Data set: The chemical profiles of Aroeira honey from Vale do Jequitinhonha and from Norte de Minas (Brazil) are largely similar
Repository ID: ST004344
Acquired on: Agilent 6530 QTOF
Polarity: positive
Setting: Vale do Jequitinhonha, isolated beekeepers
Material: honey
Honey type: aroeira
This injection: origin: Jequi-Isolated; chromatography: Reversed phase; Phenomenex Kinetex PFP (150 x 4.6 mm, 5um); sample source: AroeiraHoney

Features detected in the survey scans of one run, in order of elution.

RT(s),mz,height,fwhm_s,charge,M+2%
154,1325.907,1.1e3,4,-,-
154,1180.353,1.1e3,4,-,-
154,522.204,3.2e3,5,1,-
154,229.071,2.8e3,4,-,-
154,1091.329,2.0e3,3,2,-
154,677.199,2.0e3,4,1,-
154,694.190,1.5e3,10,2,-
154,210.078,1.4e3,6,-,-
154,758.226,1.4e3,4,2,-
154,1334.411,1.4e3,5,-,-
154,775.219,1.4e3,6,-,-
154,512.155,1.4e3,4,-,-
154,759.241,1.2e3,5,-,-
154,839.251,1.2e3,3,1,-
154,369.078,1.1e3,3,-,-
154,229.029,1.1e3,4,-,-
154,1253.383,1.0e3,4,2,-
155,310.097,3.7e3,5,-,-
155,381.141,3.4e3,4,-,-
155,686.203,3.4e3,8,2,-
155,848.254,3.1e3,4,2,-
155,767.228,3.1e3,5,2,-
155,929.282,3.0e3,4,2,-
155,289.054,2.8e3,3,-,-
155,420.163,2.3e3,5,-,-
155,1010.305,2.2e3,5,2,-
155,622.171,2.0e3,6,1,-
155,946.274,1.9e3,9,2,-
155,577.106,1.9e3,4,-,-
155,145.008,1.8e3,3,-,-
155,937.266,1.6e3,4,-,-
155,1001.301,1.4e3,5,2,-
155,1343.411,1.4e3,6,1,-
155,1018.295,1.4e3,5,2,-
155,1262.390,1.3e3,5,2,-
155,121.050,1.3e3,4,-,-
155,298.106,1.3e3,3,-,-
155,856.244,1.3e3,7,2,-
155,141.054,1.1e3,3,-,-
155,1177.357,1.0e3,7,-,-
155,1108.822,9.9e2,7,-,-
155,435.135,3.4e3,4,-,-
155,614.683,2.9e3,3,2,-
155,277.002,2.8e3,4,-,-
155,460.158,2.8e3,3,-,-
155,1100.338,2.7e3,6,2,-
155,157.010,2.4e3,4,-,-
155,1175.369,2.0e3,8,-,-
155,867.244,1.9e3,9,-,-
155,306.118,1.8e3,10,-,-
155,687.720,1.5e3,3,-,-
155,121.054,1.2e3,4,-,-
155,1099.320,1.1e3,5,2,-
155,125.067,1.1e3,4,-,-
156,1019.312,3.2e3,6,2,-
156,277.090,2.5e3,3,-,-
156,696.211,2.5e3,4,-,-
156,1027.303,2.1e3,4,2,-
156,1271.395,1.9e3,7,-,-
156,1352.418,1.5e3,7,1,-
156,704.198,1.5e3,4,-,-
156,531.084,1.2e3,13,-,-
156,1352.924,1.2e3,7,2,-
156,1033.306,1.1e3,4,-,-
156,1343.915,1.0e3,6,2,-
156,678.214,9.4e2,4,-,-
156,1108.326,1.5e3,7,-,-
156,1337.420,1.4e3,9,-,-
156,102.055,1.2e3,3,-,-
156,1433.443,1.1e3,4,1,-
157,235.166,3.6e3,3,-,-
157,649.211,1.5e3,4,-,-
157,644.237,2.1e3,3,-,-
157,602.231,1.6e3,2,-,-
157,1481.464,1.4e3,9,1,-
157,1643.518,1.0e3,3,1,-
157,595.191,9.4e2,2,-,-
158,458.187,3.1e3,4,-,-
158,729.162,1.9e3,6,-,-
158,1355.431,1.5e3,4,1,-
159,1288.390,3.0e3,4,2,-
159,1272.407,2.0e3,6,2,-
159,783.725,9.3e2,6,-,-
159,1361.428,3.3e3,4,2,-
159,1369.413,1.5e3,3,2,-
159,649.175,1.4e3,2,-,-
159,1353.932,1.1e3,5,2,-
160,1101.355,3.4e3,4,2,-
160,124.076,3.0e3,4,-,-
160,871.250,2.8e3,4,-,-
160,1198.359,2.4e3,4,2,-
160,282.110,2.3e3,4,-,-
160,184.071,1.8e3,5,-,-
160,711.147,1.7e3,9,-,-
160,1182.879,1.6e3,4,-,-
160,947.278,1.4e3,8,-,-
160,1614.019,1.2e3,2,-,-
160,849.269,3.1e3,5,2,-
160,549.094,2.6e3,6,1,-
160,687.217,2.3e3,2,-,-
160,414.151,2.2e3,3,-,-
160,1442.953,1.9e3,3,-,-
160,156.076,1.7e3,6,-,-
160,469.111,1.5e3,3,-,-
160,1443.455,1.3e3,3,-,-
160,531.140,1.1e3,7,-,-
160,696.712,9.7e2,4,-,-
161,703.193,3.6e3,4,1,-
161,439.142,3.6e3,3,-,-
161,508.164,3.5e3,17,-,-
161,435.134,3.5e3,10,2,-
161,613.163,3.4e3,4,2,-
161,1063.265,2.8e3,5,1,-
161,597.187,2.6e3,4,2,-
161,288.112,2.2e3,4,-,-
161,511.124,2.0e3,4,-,-
161,428.118,2.0e3,3,-,-
161,416.166,2.0e3,5,-,-
161,434.119,1.8e3,11,-,-
161,287.125,1.5e3,6,-,-
161,345.103,1.5e3,6,-,-
161,346.109,1.5e3,5,-,-
161,423.084,1.5e3,4,-,-
161,238.120,1.3e3,15,-,-
161,266.121,1.2e3,4,-,-
161,469.170,1.1e3,10,-,-
161,659.201,9.4e2,3,-,-
161,416.169,2.8e3,3,-,-
161,337.022,2.8e3,12,-,-
161,398.157,2.2e3,2,-,-
161,316.114,2.1e3,4,-,-
161,205.081,2.0e3,4,-,-
161,188.093,2.0e3,4,-,-
161,370.086,1.8e3,3,-,-
161,513.124,1.8e3,2,-,-
161,356.147,1.8e3,4,-,-
161,298.105,1.7e3,6,-,-
161,286.093,1.7e3,18,-,-
161,306.118,1.7e3,4,-,-
161,761.230,1.7e3,2,-,-
161,236.103,1.6e3,3,-,-
161,452.112,1.5e3,5,-,-
161,274.065,1.4e3,6,-,-
161,407.103,1.1e3,3,-,-
161,101.024,1.1e3,11,-,-
162,517.161,2.6e3,5,-,-
162,439.054,2.5e3,10,-,-
162,394.173,2.3e3,4,-,-
162,1047.294,2.3e3,6,1,-
162,286.128,2.2e3,3,-,-
162,396.185,1.6e3,4,-,-
162,271.041,1.6e3,22,-,-
162,721.145,1.5e3,3,-,-
162,378.176,1.4e3,19,-,-
162,125.025,1.4e3,5,-,-
162,246.131,1.1e3,10,-,-
162,114.093,1.1e3,5,-,-
162,622.170,9.8e2,7,-,-
162,579.100,3.1e3,12,1,-
162,264.077,3.1e3,6,-,-
162,369.030,2.7e3,8,-,-
162,116.047,2.6e3,2,-,-
162,354.108,2.5e3,11,2,-
162,739.160,2.0e3,11,-,-
162,664.207,1.9e3,2,-,-
162,387.041,1.9e3,13,-,-
162,340.150,1.7e3,3,-,-
162,379.034,1.6e3,12,-,-
162,176.966,1.5e3,4,-,-
162,152.072,1.3e3,12,-,-
162,117.056,1.3e3,5,-,-
162,1083.268,1.2e3,5,-,-
162,379.178,1.2e3,4,-,-
162,279.003,1.2e3,5,-,-
162,156.102,1.1e3,2,-,-
162,387.094,1.1e3,7,-,-
162,625.125,1.1e3,3,-,-
162,162.114,1.0e3,9,-,-
163,198.969,3.7e3,20,-,-
163,397.044,3.3e3,9,-,-
163,130.086,2.9e3,7,-,-
163,657.071,1.9e3,7,-,-
163,200.546,1.9e3,14,-,-
163,293.171,1.8e3,3,-,-
163,901.212,1.5e3,9,-,-
163,369.078,1.5e3,6,-,-
163,615.178,1.3e3,5,-,-
163,367.033,1.2e3,12,-,-
163,307.011,3.1e3,13,-,-
163,331.061,2.9e3,21,-,-
163,277.051,2.7e3,6,-,-
163,245.053,2.7e3,14,-,-
163,289.001,2.4e3,12,-,-
163,533.148,1.8e3,5,-,-
163,273.029,1.5e3,8,-,-
163,885.234,1.4e3,6,-,-
163,247.079,1.4e3,9,-,-
163,324.127,1.4e3,9,-,-
163,625.117,1.4e3,4,-,-
163,577.105,1.3e3,5,-,-
